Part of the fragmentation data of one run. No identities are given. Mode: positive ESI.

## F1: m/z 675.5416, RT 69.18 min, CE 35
strong (>30%): 300.359 657.621
medium (5-30%): 283.338 322.888 358.346 383.216 408.926 433.462 526.327 592.277 608.292 629.524 638.597 641.161 658.451
weak (<5%): 557.649 558.387 598.439 637.371 640.364

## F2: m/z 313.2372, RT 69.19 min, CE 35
strong (>30%): 295.222
medium (5-30%): 277.265

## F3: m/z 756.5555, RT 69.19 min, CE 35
strong (>30%): 713.120
medium (5-30%): 302.143 351.406 369.438 413.309 445.336 500.705 518.118 535.225 539.312 594.211 595.306 615.408 626.706 632.898 636.056 654.241 682.216 702.643 709.890 725.974 745.085

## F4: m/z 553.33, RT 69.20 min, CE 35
strong (>30%): 517.265 519.439 535.484
medium (5-30%): 184.112 394.306 395.233 518.383 534.338
weak (<5%): 185.087 271.868 312.053 391.446 402.719 409.200 412.394 413.334 421.482 427.030 492.812 495.362 536.449 543.951

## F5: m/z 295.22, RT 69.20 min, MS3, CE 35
strong (>30%): 277.278
medium (5-30%): 259.193
weak (<5%): 98.835 111.064 112.991 116.821 120.831 124.809 134.957 144.859 147.050 151.288 156.972 161.089 169.195 175.095 189.209 199.239 231.199 241.127 253.416 279.467

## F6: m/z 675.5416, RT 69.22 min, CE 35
strong (>30%): 337.088 469.129 556.222 656.922 657.546
medium (5-30%): 237.234 329.334 357.190 374.988 490.437 495.271 524.398 554.101 628.884 658.592

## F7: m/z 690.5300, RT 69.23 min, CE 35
strong (>30%): 300.228
medium (5-30%): 282.329 635.793 672.319
weak (<5%): 301.138 435.965 505.450 536.125 591.250 640.855 644.599 648.649 652.359 672.973

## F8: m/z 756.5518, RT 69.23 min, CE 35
strong (>30%): 300.097 352.035 437.344 520.714 559.746 625.496 693.391 702.827 735.169 738.090
medium (5-30%): 301.181 352.732 421.031 566.321 574.546 615.836 676.263 694.375 719.636

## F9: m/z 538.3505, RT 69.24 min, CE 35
strong (>30%): 520.368
medium (5-30%): 184.086 502.540
weak (<5%): 439.258 465.721 492.385 497.183 501.902 507.796 522.372 523.570 528.516

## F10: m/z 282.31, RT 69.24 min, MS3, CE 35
strong (>30%): 264.295
medium (5-30%): 94.900 120.993 135.110 149.092 165.090 247.185 252.236 265.356
weak (<5%): 93.037 96.910 106.956 108.880 123.050 124.931 136.988 151.152 157.819 170.050 177.098 184.202 205.060

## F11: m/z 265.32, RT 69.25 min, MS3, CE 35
strong (>30%): 135.244 149.025 154.900 247.552

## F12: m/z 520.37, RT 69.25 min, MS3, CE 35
strong (>30%): 502.408
medium (5-30%): 183.994 236.644 337.327 443.377
weak (<5%): 203.212 225.212 263.189 366.581 406.421

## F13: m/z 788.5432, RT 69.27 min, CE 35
strong (>30%): 603.586

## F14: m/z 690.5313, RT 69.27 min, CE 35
strong (>30%): 282.048 531.447 554.236 572.442 672.441
medium (5-30%): 264.048 301.250 433.077 459.920 480.932 496.146 529.323 549.783 587.117 610.982 645.444

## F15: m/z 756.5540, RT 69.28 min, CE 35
strong (>30%): 300.198 399.286 436.996 456.996 536.015 547.117 673.282 683.551 707.173
medium (5-30%): 425.185 500.280 593.630 692.086 713.559

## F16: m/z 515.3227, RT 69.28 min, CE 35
strong (>30%): 399.733 425.228 466.227 484.809 497.223
medium (5-30%): 253.264 335.211 379.022 405.091 431.419 434.833 440.496 451.913

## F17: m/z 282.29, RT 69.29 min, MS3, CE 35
strong (>30%): 264.313
medium (5-30%): 92.890 94.904 106.993 108.965 120.997 135.127 247.303 252.246 265.299
weak (<5%): 91.139 97.077 99.915 113.975 123.107 125.071 137.060 148.943 156.578 163.231 165.159 170.192

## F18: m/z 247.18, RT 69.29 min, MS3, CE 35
strong (>30%): 121.059
medium (5-30%): 79.010 123.125 149.256 205.303

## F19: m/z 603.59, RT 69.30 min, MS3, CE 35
strong (>30%): 241.223 259.272 355.800 529.833 541.430
medium (5-30%): 213.278 244.926 266.549 319.432 435.374

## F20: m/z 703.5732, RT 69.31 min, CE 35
strong (>30%): 685.562 686.650
medium (5-30%): 308.012 425.305 503.500 510.400 626.269
weak (<5%): 300.268 322.211 490.818 521.494 528.969 627.677

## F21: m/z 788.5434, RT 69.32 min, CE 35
strong (>30%): 603.494
weak (<5%): 682.510 683.665 721.785 761.101 762.785 769.624

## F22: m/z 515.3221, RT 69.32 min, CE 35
strong (>30%): 497.437
medium (5-30%): 253.370 390.635 391.560 429.232 461.448

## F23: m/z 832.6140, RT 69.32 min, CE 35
strong (>30%): 300.336
medium (5-30%): 282.227 353.167 517.566 554.649 691.006 745.444 794.337 814.432 815.340 820.644
weak (<5%): 363.291 479.287 497.005 513.984 594.236 618.031 694.424 714.283 716.284 786.311 804.266

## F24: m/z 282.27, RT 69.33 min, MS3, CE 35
strong (>30%): 264.278
medium (5-30%): 108.971 121.072 135.021 149.090 247.260 252.306 265.358
weak (<5%): 83.024 93.041 95.010 96.979 106.955 110.013 114.076 123.000 125.036 137.009 150.883 163.152 164.950 238.227

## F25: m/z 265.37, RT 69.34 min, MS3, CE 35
strong (>30%): 154.929 247.298
medium (5-30%): 82.977 85.130 94.886 104.463 109.020 134.676 137.096 149.461 164.787 168.909

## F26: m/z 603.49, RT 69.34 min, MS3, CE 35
strong (>30%): 265.293 529.767
medium (5-30%): 185.023 199.098 223.278 245.310 247.348 249.322 301.506 319.317 321.314 339.694 341.461 510.665

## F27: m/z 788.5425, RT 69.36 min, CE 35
strong (>30%): 603.634
medium (5-30%): 603.028
weak (<5%): 504.266 776.189

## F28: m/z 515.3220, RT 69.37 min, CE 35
strong (>30%): 497.451
medium (5-30%): 181.132 325.327 353.064 405.329 423.442 425.198 456.114 466.293 468.841 473.653 479.207 483.690 491.161
weak (<5%): 156.914 337.214 370.971 385.946 432.195 455.353 470.000 477.126

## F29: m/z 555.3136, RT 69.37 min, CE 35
strong (>30%): 393.412 455.345 537.348
medium (5-30%): 245.153 259.069 394.481 465.724 538.775
weak (<5%): 202.993 277.241 319.671 375.380 436.162 456.318 519.590 545.238

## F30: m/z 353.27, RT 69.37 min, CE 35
strong (>30%): 261.251 335.301
medium (5-30%): 243.194 343.987
weak (<5%): 122.941 131.066 137.166 147.051 149.092 159.082 163.108 179.225 184.011 204.995 208.040 257.249 263.147 279.332 293.227 322.846 336.219

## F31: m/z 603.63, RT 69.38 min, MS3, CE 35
strong (>30%): 175.178 247.193 263.390 265.265 511.408 529.718
medium (5-30%): 203.355 245.278 267.301 285.095 319.438 321.473 323.285

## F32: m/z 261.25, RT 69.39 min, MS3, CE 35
strong (>30%): 243.203
medium (5-30%): 135.137 147.027 149.018 163.189 173.092 176.956
weak (<5%): 76.572 93.121 121.061 123.129 131.205 133.070 136.779 145.003 159.117 161.078 165.033 175.020 187.243 215.176 233.302

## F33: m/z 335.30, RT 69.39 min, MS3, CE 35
strong (>30%): 225.413 243.297 307.523 317.149
medium (5-30%): 129.001 132.556 155.203 163.014 173.063 181.210 209.263 216.963 227.076 235.348 249.021 253.180 261.062 277.385 299.575

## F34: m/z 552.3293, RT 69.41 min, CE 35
strong (>30%): 516.348 518.397 534.375
medium (5-30%): 184.007 434.309 498.361 533.720 535.231
weak (<5%): 369.444 372.181 394.350 452.247 471.068 488.578 491.678 501.489 502.846 505.828 506.920 542.659

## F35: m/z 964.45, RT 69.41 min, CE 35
strong (>30%): 556.302 586.202 784.273 802.325 928.194 946.397
medium (5-30%): 538.497 604.412 622.314 640.373 718.214 766.297 910.462 941.972
weak (<5%): 336.837 478.187 568.351 627.460 646.929 748.191 834.401 936.433

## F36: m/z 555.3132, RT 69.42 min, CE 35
strong (>30%): 393.376 455.299 537.473
medium (5-30%): 394.313 538.480
weak (<5%): 263.153 272.163 307.211 320.843 343.256 375.296 397.339 401.288 431.323 440.375 456.486 478.108 493.562 495.254 504.948 519.263 545.317

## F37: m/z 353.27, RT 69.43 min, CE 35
strong (>30%): 243.219 261.246 335.253
medium (5-30%): 162.939 343.790
weak (<5%): 161.150 165.092 173.225 176.994 179.107 181.047 201.198 245.073 265.263 267.196 279.193 287.110 299.323 311.836 325.138

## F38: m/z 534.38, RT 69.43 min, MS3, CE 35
strong (>30%): 434.369 516.352
medium (5-30%): 184.101 394.255 498.322
weak (<5%): 340.418 351.127 446.226 474.462

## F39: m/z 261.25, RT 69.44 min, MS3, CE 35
strong (>30%): 243.296
medium (5-30%): 163.208 173.007 201.217 227.246
weak (<5%): 78.993 94.967 111.211 112.879 121.083 131.232 134.886 148.901 174.714 177.253 191.301 233.102

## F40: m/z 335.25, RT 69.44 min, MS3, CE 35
strong (>30%): 243.451 317.423
medium (5-30%): 159.091 162.035 173.705 211.265 245.674 261.246 264.524 271.396 287.441 307.323

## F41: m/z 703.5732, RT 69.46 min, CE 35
strong (>30%): 659.233 675.017 686.526 687.600
medium (5-30%): 282.211 347.052 385.243 589.789 663.528

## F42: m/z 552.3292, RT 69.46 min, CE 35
strong (>30%): 518.455 534.456
medium (5-30%): 183.983 394.417 412.070 434.531 461.480 515.451 516.399 533.438
weak (<5%): 535.385

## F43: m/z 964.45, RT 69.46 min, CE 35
strong (>30%): 556.338 586.226 622.265 640.505 784.149 802.523 882.154 928.366 946.282
medium (5-30%): 478.042 530.422 538.433 545.813 568.730 685.499 765.658 880.143 895.815 910.346 951.832
weak (<5%): 604.175 766.353

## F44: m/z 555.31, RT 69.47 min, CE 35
strong (>30%): 393.311 455.362 537.403
medium (5-30%): 259.164 394.329 398.115 456.422 463.287 466.263 536.095 538.279
weak (<5%): 184.196 362.996 366.158 383.364 396.128 431.421 436.219 517.469 521.296 523.506 546.387

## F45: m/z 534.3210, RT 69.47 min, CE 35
strong (>30%): 516.489
medium (5-30%): 184.010 434.249
weak (<5%): 166.952 284.751 305.320 328.827 340.379 401.308 474.306 475.376 488.985 490.215 495.273 498.360 506.245 511.235 517.520 518.329

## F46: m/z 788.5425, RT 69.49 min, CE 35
strong (>30%): 603.869 604.592
medium (5-30%): 503.957 709.163
weak (<5%): 665.289 753.694 783.561

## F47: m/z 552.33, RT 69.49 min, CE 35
strong (>30%): 516.369 518.288 534.241
medium (5-30%): 184.027 394.319 434.356
weak (<5%): 251.900 269.040 278.005 296.053 337.300 351.361 363.336 371.980 417.312 431.422 488.035 498.887 507.255 518.998 535.157 542.890

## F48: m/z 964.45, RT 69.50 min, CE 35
strong (>30%): 556.312 586.358 766.364 784.174 802.408 928.399 946.366
medium (5-30%): 478.094 530.200 538.271 604.248 748.110 910.255
weak (<5%): 264.918 337.258 568.452 628.042 684.890 801.784 863.025 868.469 875.768

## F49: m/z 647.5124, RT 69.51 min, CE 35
strong (>30%): 184.044 629.365
medium (5-30%): 300.343 301.183 383.184 404.050 417.112 461.441 490.133 524.332 611.103 612.520 615.704 617.095 618.274 630.008 630.659 635.617 639.173
weak (<5%): 542.485 549.454 570.561

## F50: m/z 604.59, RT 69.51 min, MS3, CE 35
strong (>30%): 206.955 235.216 265.362 266.231 319.274 475.664
medium (5-30%): 174.773 337.668 341.071 397.255

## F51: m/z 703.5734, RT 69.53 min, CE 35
strong (>30%): 685.554
medium (5-30%): 626.418 654.522
weak (<5%): 294.287 298.889 334.818 370.033 520.406 573.107 577.610 583.816 605.354 640.326 669.441

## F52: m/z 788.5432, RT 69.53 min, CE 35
strong (>30%): 603.523 604.616
weak (<5%): 353.407 495.554 523.791 609.409 649.520 657.288

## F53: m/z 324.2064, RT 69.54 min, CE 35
strong (>30%): 268.155
weak (<5%): 212.113 306.329 309.240

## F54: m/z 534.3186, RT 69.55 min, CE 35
strong (>30%): 183.982 516.342
medium (5-30%): 498.276
weak (<5%): 224.139 274.831 293.343 294.791 400.898 414.242 424.404 433.958 443.139 443.923 448.060 466.948 485.210 487.430 490.180 503.257 504.895 517.042 524.646

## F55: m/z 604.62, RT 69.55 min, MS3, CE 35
strong (>30%): 266.347

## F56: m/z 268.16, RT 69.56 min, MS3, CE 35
strong (>30%): 212.040
medium (5-30%): 252.074
weak (<5%): 184.031

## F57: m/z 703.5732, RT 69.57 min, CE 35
strong (>30%): 685.528
medium (5-30%): 307.910 471.389 502.593 613.682 615.434
weak (<5%): 565.388 626.210 667.249

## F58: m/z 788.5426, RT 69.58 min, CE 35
strong (>30%): 603.670 604.647
weak (<5%): 333.378 417.283 429.313 445.502 569.698 757.334

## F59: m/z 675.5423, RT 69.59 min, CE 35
strong (>30%): 623.317 658.427
medium (5-30%): 331.285 354.439 381.106 392.268 433.168 496.220 530.943 546.506 604.039 605.783 609.482 614.536 617.421 632.723 633.398 636.375 640.345 646.503 657.117 659.526

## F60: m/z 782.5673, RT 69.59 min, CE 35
strong (>30%): 262.175 294.057 451.489 499.536 569.266 599.567 636.387 684.698 728.525 731.468 739.048 747.640 756.872 762.224 764.502
medium (5-30%): 415.188 463.204 549.866 723.645 736.130 744.359 765.808

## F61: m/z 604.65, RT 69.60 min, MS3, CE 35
strong (>30%): 265.111 321.366 474.990
medium (5-30%): 266.259

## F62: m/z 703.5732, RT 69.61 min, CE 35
strong (>30%): 685.567
medium (5-30%): 626.350 684.824
weak (<5%): 183.952 257.019 269.314 283.354 307.223 341.931 390.872 425.429 520.707 545.964 560.003 568.488 571.229 614.975 634.928 643.735 688.307

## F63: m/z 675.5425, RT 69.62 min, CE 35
strong (>30%): 657.600
medium (5-30%): 311.240 383.220 429.226 487.867 545.234 596.185 608.892 615.074 629.528 631.576 632.535 640.062 648.621
weak (<5%): 299.201 641.448

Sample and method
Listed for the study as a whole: food metagenome, blank sample
Mass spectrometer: LTQ-FT (Thermo Fisher Scientific)
Sample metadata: food: Bread; organism: food metagenome
Data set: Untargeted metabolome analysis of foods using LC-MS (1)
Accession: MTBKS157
